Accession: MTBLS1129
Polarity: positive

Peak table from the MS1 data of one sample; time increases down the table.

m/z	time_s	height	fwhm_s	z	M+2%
160.987	105	1.5e4	52	-	-
257.975	105	8.2e3	6	-	-
274.968	105	3.4e3	4	-	-
79.018	105	8.0e3	52	-	-
334.027	106	4.2e3	3	-	-
375.112	106	5.3e3	3	1	-
112.051	106	4.6e3	2	-	-
185.559	106	3.8e3	51	-	-
137.045	106	1.3e4	5	-	-
293.074	106	1.1e4	3	1	-
291.050	106	5.9e3	3	-	-
231.910	106	4.3e3	1	-	-
134.117	107	1.2e4	8	1	-
275.077	107	8.5e3	3	-	-
255.010	107	3.6e3	11	-	-
112.005	107	3.7e3	2	-	-
231.907	108	5.0e3	2	-	-
272.933	108	5.3e3	9	-	-
218.974	108	4.6e3	7	-	-
236.995	109	3.7e3	4	-	-
285.667	109	4.5e3	3	2	-
412.257	109	4.1e3	3	-	-
167.013	110	1.1e4	51	-	-
272.936	110	5.1e3	3	-	-
174.055	110	4.8e3	4	-	-
470.577	110	3.6e3	2	-	-
192.066	110	1.8e4	3	1	-
209.092	110	1.0e4	3	-	-
146.060	110	9.3e3	3	-	-
246.206	110	5.8e3	3	-	-
136.073	110	5.3e3	1	-	-
321.108	111	5.1e3	2	2	-
231.907	111	4.4e3	4	-	-
603.260	111	4.3e3	2	-	-
195.965	111	3.6e3	7	-	-
434.191	111	3.9e3	2	-	-
399.182	111	3.1e3	3	-	-
334.520	112	1.3e4	2	-	-
668.027	112	1.0e4	2	-	-
330.060	112	4.3e3	3	-	-
652.069	112	4.0e3	3	-	-
269.358	112	3.3e3	2	-	-
542.067	112	2.4e4	2	1	-
327.060	112	2.2e4	2	2	-
136.062	112	1.7e4	2	-	-
653.111	112	1.6e4	2	1	-
338.048	112	8.3e3	2	2	-
388.013	112	7.3e3	2	2	-
413.201	112	6.3e3	4	1	-
397.015	112	6.2e3	2	-	-
355.536	112	5.3e3	2	-	-
374.007	112	4.0e3	2	-	-
518.055	113	6.5e3	2	1	-
324.057	113	4.4e3	2	-	-
255.010	113	3.5e3	12	-	-
302.177	113	3.4e3	3	-	-
405.011	113	3.3e3	2	-	-
405.513	113	3.1e3	3	-	-
669.105	113	2.0e4	2	1	-
307.065	113	1.4e4	2	1	-
556.005	113	8.0e3	2	-	-
335.058	113	7.5e3	2	-	-
363.036	113	5.2e3	2	-	-
236.995	113	4.3e3	5	-	-
124.086	113	4.0e3	8	-	-
490.576	113	3.9e3	2	-	-
479.580	113	2.1e4	2	2	-
498.555	113	1.1e4	2	2	-
517.531	113	4.1e3	2	-	-
462.005	113	4.1e3	2	-	-
707.049	113	3.2e3	3	-	-
493.293	114	6.1e3	2	2	-
504.282	114	4.9e3	2	2	-
487.576	114	4.6e3	3	-	-
506.549	114	4.1e3	2	-	-
738.373	114	3.7e3	2	-	-
263.068	114	1.3e4	2	-	-
310.175	114	1.2e4	6	1	-
486.284	114	8.0e3	2	2	-
254.161	114	5.6e3	1	-	-
487.040	114	4.8e3	2	-	-
497.277	114	3.9e3	2	2	-
716.396	114	3.7e3	2	-	-
654.094	114	2.4e4	2	1	6
346.530	114	7.5e3	4	-	-
245.058	114	5.6e3	3	-	-
210.049	114	5.2e3	2	-	-
391.096	114	4.5e3	2	-	-
468.069	114	3.7e3	5	2	-
102.046	114	2.3e4	2	-	-
91.054	114	1.9e4	2	1	-
119.072	114	1.6e4	2	-	-
131.049	114	1.4e4	1	-	-
267.029	114	1.4e4	3	-	-
93.070	114	1.1e4	2	1	-
77.038	114	1.1e4	2	-	-
188.067	114	1.0e4	3	1	-
333.990	114	9.5e3	3	-	-
302.001	114	9.0e3	3	-	-
234.059	114	8.0e3	3	-	-
572.134	114	6.9e3	2	-	-
692.043	114	5.9e3	2	-	-
453.066	114	5.5e3	2	-	-
117.058	114	5.3e3	2	-	-
272.021	114	3.9e3	3	-	-
388.502	114	3.8e3	3	-	-
107.050	114	3.2e3	3	-	-
286.574	114	3.2e3	2	-	-
204.032	115	9.5e3	2	-	-
247.128	115	5.2e3	2	-	-
352.000	115	3.6e3	3	-	-
246.206	115	3.6e3	3	-	-
339.067	115	3.3e3	82	-	-
439.597	115	6.5e3	2	-	-
491.585	115	6.0e3	2	2	-
550.120	115	5.9e3	2	1	-
294.536	115	4.2e3	3	-	-
510.562	115	3.2e3	2	2	-
589.138	115	9.8e3	2	-	-
314.183	115	7.0e3	2	2	-
627.359	115	5.0e3	2	-	-
314.045	115	4.4e3	2	2	-
476.039	115	3.6e3	2	-	-
458.572	115	3.5e3	1	-	-
363.555	115	3.3e3	3	3	-
479.287	116	1.0e4	3	2	-
306.049	116	9.3e3	2	-	-
573.143	116	7.4e3	2	-	-
462.102	116	6.5e3	2	-	-
329.457	116	3.4e3	2	-	-
490.281	116	8.8e3	2	2	-
329.204	116	4.4e3	3	-	-
440.090	116	4.1e3	3	-	-
438.603	116	3.5e3	2	3	-
244.165	116	1.9e4	2	-	-
336.070	116	1.4e4	1	-	-
357.248	116	1.3e4	2	1	-
472.282	116	9.0e3	2	-	-
179.127	116	6.5e3	2	2	-
483.276	117	1.2e4	2	2	-
494.265	117	3.3e3	2	2	-
285.169	117	5.7e3	2	-	-
401.216	117	4.7e3	2	-	-
364.706	117	6.9e3	2	-	-
386.688	117	5.4e3	2	2	-
412.251	117	4.0e3	2	-	-
458.728	117	3.5e3	1	-	-
240.102	118	1.6e4	2	-	-
262.083	118	5.5e3	2	-	-
347.218	118	3.1e3	3	-	-
342.166	118	1.0e4	2	-	-
263.596	118	1.0e4	3	-	-
116.052	118	3.1e3	10	-	-
574.129	118	8.6e3	2	1	-
346.966	118	5.8e3	2	-	-
306.542	118	5.3e3	2	-	-
305.087	119	5.8e3	2	-	-
236.999	119	4.2e3	5	-	-
408.224	119	1.3e4	2	2	-
430.206	119	5.9e3	2	-	-
350.705	119	4.7e3	2	2	-
465.704	119	4.5e3	3	2	-
427.195	119	4.2e3	2	-	-
419.214	119	3.1e3	1	-	-
337.812	119	3.1e3	2	3	-
509.222	119	1.3e4	2	1	-
487.237	119	7.9e3	2	2	-
520.212	119	4.9e3	2	2	-
498.227	119	4.1e3	2	2	-
257.979	120	6.1e3	6	-	-
294.141	120	3.2e3	2	-	-
370.202	120	6.6e3	2	3	-
368.145	120	4.1e3	3	-	-
546.805	120	1.4e4	2	2	-
377.524	120	6.9e3	2	3	-
600.347	120	6.2e3	1	-	-
272.936	120	5.7e3	4	-	-
198.938	120	3.2e3	4	-	-
565.784	120	3.1e3	2	2	-
217.104	121	1.1e4	7	-	-
272.169	121	3.8e3	3	-	-
198.941	121	1.6e4	3	-	-
188.919	121	1.3e4	2	-	-
273.955	121	1.3e4	27	-	-
231.907	121	9.2e3	4	-	-
77.038	121	8.9e3	1	-	-
259.990	121	8.0e3	1	-	-
337.201	121	6.9e3	3	-	-
88.024	121	4.0e3	6	-	-
216.950	121	3.3e3	4	-	-
122.096	121	3.3e3	2	-	-
255.942	121	1.4e4	4	-	-
374.876	121	6.5e3	2	1	-
236.073	122	7.8e3	7	-	-
430.228	122	6.9e3	2	-	-
220.023	122	3.6e3	10	-	-
315.677	122	2.4e4	2	2	-
600.250	122	5.8e3	2	-	-
326.143	122	5.0e3	2	-	-
334.651	122	4.8e3	2	-	-
600.000	122	4.7e3	2	2	-
630.344	122	4.1e3	2	1	-
118.122	122	6.1e3	21	-	-
255.013	123	3.1e3	4	-	-
472.239	123	1.5e4	2	1	-
438.741	123	3.9e3	2	2	-
273.058	123	6.3e3	2	-	-
137.046	123	5.0e3	2	-	-
247.128	123	3.5e3	2	-	-
202.014	124	5.6e3	85	-	-
276.181	124	4.5e3	2	-	-
274.965	124	3.1e3	6	-	-
360.202	125	1.7e4	2	3	-
272.936	125	6.6e3	5	-	-
395.904	125	4.2e3	2	3	-
539.796	125	3.9e3	2	2	-
218.151	125	6.9e3	10	-	-
255.010	125	3.3e3	3	-	-
218.977	126	4.7e3	8	-	-
172.071	126	6.3e3	2	-	-
218.974	126	4.8e3	7	-	-
316.184	126	4.0e3	3	-	-
220.117	127	2.2e4	2	-	-
195.123	127	1.6e4	2	-	-
217.372	127	1.3e4	2	-	-
239.082	127	8.4e3	2	-	-
117.039	127	7.0e3	2	-	-
242.100	127	7.0e3	2	-	-
154.990	127	6.8e3	155	-	-
261.064	127	6.0e3	2	-	-
320.862	127	3.9e3	2	-	-
150.050	127	3.5e3	2	-	-
233.077	127	1.4e4	2	-	-
201.132	127	3.7e3	2	-	-
138.542	127	3.2e3	2	-	-
351.703	127	3.1e3	2	-	-
424.717	127	3.1e3	2	-	-
176.555	128	5.4e3	93	-	-
231.907	128	4.7e3	3	-	-
347.852	129	3.4e3	2	-	-
247.128	129	1.7e4	2	-	-
450.264	129	4.9e3	2	2	-
201.126	129	4.5e3	4	-	-
456.244	129	4.1e3	3	1	-
201.122	129	3.3e3	3	-	-
147.035	129	3.2e3	27	-	-
431.534	130	9.2e3	2	3	-
635.800	130	5.3e3	2	2	-
343.201	130	3.1e3	2	-	-
139.018	131	9.9e3	108	-	-
272.933	131	6.8e3	6	-	-
329.198	131	3.4e3	3	2	-
218.974	131	4.6e3	6	-	-
543.625	132	5.6e3	3	3	-
201.044	132	6.1e3	2	-	-
70.013	132	5.5e3	79	-	-
389.236	132	4.6e3	2	-	-
126.102	132	3.9e3	20	-	-
195.960	132	3.1e3	19	-	-
407.971	132	3.1e3	3	-	-
341.983	132	5.2e3	2	-	-
427.222	132	6.3e3	3	-	-
341.777	132	6.2e3	2	-	-
426.968	132	6.1e3	2	2	-
516.764	132	3.6e3	2	-	-
255.945	133	1.3e4	23	-	-
173.928	133	3.3e3	69	-	-
334.162	133	1.6e4	2	-	-
316.144	133	1.2e4	2	2	-
173.081	133	6.3e3	2	-	-
195.061	133	4.7e3	2	2	-
449.244	133	3.6e3	2	-	-
403.563	133	3.3e3	2	3	-
446.260	133	1.4e4	2	1	-
593.330	133	1.1e4	2	1	-
254.135	133	9.2e3	2	1	-
482.760	133	5.2e3	2	1	-
517.262	134	1.2e4	3	1	-
384.186	134	1.1e4	2	2	-
472.757	134	7.5e3	3	2	-
275.111	134	3.2e3	2	-	-
472.752	134	7.8e3	3	1	-
729.411	134	6.1e3	2	1	-
256.459	134	5.9e3	2	-	-
630.348	134	5.3e3	3	-	-
585.283	134	4.6e3	3	-	-
356.206	134	3.5e3	3	2	-
485.356	134	6.6e3	2	1	-
630.341	134	4.7e3	2	-	-
585.292	134	4.5e3	3	-	-
312.122	134	3.7e3	3	2	-
126.991	135	5.0e3	34	-	-
458.245	135	3.1e3	2	-	-
586.342	135	1.5e4	2	2	-
185.023	135	8.8e3	56	-	-
403.878	135	6.8e3	2	3	-
226.040	135	5.6e3	2	-	-
380.210	135	5.0e3	2	2	-
169.045	135	4.6e3	106	-	-
605.308	135	3.2e3	2	2	-
244.050	135	3.1e3	1	-	-
480.263	136	6.9e3	2	2	-
536.801	136	5.3e3	2	2	-
218.977	136	4.5e3	5	-	-
229.152	136	7.6e3	3	-	-
272.936	136	7.1e3	5	-	-
270.191	136	5.4e3	2	-	-
392.234	136	4.0e3	2	-	-
215.093	136	7.5e3	45	-	-
373.723	136	3.5e3	2	-	-
218.151	137	7.0e3	83	-	-
553.952	137	5.4e3	2	3	-
236.999	137	4.5e3	7	-	-
129.979	137	4.4e3	25	-	-
467.241	137	3.2e3	3	3	-
500.923	137	1.2e4	2	3	-
462.214	137	4.1e3	3	3	-
206.115	137	3.8e3	2	-	-
555.794	137	3.8e3	2	-	-
292.597	137	3.7e3	2	-	-
383.561	137	3.5e3	3	3	-
385.687	137	3.2e3	3	-	-
340.685	138	1.0e4	4	2	-
513.571	138	3.5e3	3	3	-
359.657	138	3.3e3	1	2	-
385.431	138	3.1e3	2	-	-
298.097	138	2.1e4	3	1	-
239.149	138	1.4e4	2	-	-
262.133	138	1.2e4	3	-	-
392.706	138	6.5e3	1	2	-
382.210	138	6.1e3	2	2	-
392.956	138	5.0e3	2	-	-
636.298	138	3.9e3	2	2	-
647.284	138	3.3e3	2	-	-
588.816	138	7.5e3	2	2	-
136.062	138	7.5e3	4	-	-
230.138	138	5.1e3	3	-	-
277.103	138	4.6e3	2	-	-
515.935	138	4.1e3	2	3	-
760.736	138	3.7e3	3	3	-
353.219	138	3.4e3	5	-	-
201.113	138	3.3e3	2	-	-
314.566	138	3.3e3	2	-	-
571.059	138	1.1e4	2	2	-
571.310	138	8.9e3	2	-	-
544.056	138	8.4e3	2	-	-
570.808	138	7.4e3	2	-	-
588.568	138	6.5e3	2	2	-
257.975	138	6.3e3	3	-	-
347.691	138	5.2e3	2	-	-
561.564	138	4.8e3	2	2	-
477.258	138	4.7e3	2	3	-
724.742	138	4.4e3	1	3	-
330.200	138	3.9e3	3	-	-
580.546	138	3.6e3	2	2	-
569.323	139	9.1e3	3	-	-
560.792	139	3.3e3	2	-	-
568.744	139	3.3e3	2	-	-
758.419	139	3.2e3	2	3	-
551.564	139	1.3e4	2	-	-
569.069	139	8.6e3	2	2	-
734.740	139	6.0e3	2	3	-
561.046	139	4.5e3	2	-	-
552.063	139	4.2e3	2	-	-
557.754	139	3.3e3	2	-	-
591.351	139	3.2e3	2	3	-
551.309	139	8.7e3	2	2	-
491.713	139	4.2e3	2	2	-
393.971	139	3.2e3	2	-	-
346.222	140	1.4e4	2	1	-
276.181	140	1.4e4	2	-	-
243.044	140	6.7e3	2	-	-
116.070	140	3.6e3	4	-	-
302.194	140	3.2e3	2	-	-
188.318	140	2.1e4	1	-	-
132.081	140	2.1e4	2	1	-
117.058	140	2.1e4	2	-	-
115.054	140	1.9e4	2	-	-
289.049	140	1.7e4	2	-	-
227.081	140	1.4e4	3	-	-
142.065	140	1.3e4	2	-	-
130.065	140	1.3e4	2	-	-
438.588	140	1.1e4	2	3	-
145.083	140	8.6e3	2	-	-
306.041	140	7.9e3	2	-	-
373.003	140	5.4e3	2	-	-
160.075	140	5.3e3	2	-	-
586.547	140	5.3e3	3	-	-
505.654	140	5.1e3	3	-	-
470.763	140	5.1e3	2	-	-
586.299	140	5.0e3	2	-	-
447.133	140	3.9e3	1	-	-
341.013	140	3.8e3	2	-	-
658.834	140	3.8e3	2	2	-
302.081	140	3.7e3	2	-	-
505.452	140	3.7e3	2	-	-
91.054	140	3.3e3	2	-	-
622.328	141	2.1e4	2	-	-
178.132	141	1.6e4	3	1	-
622.078	141	1.5e4	2	2	-
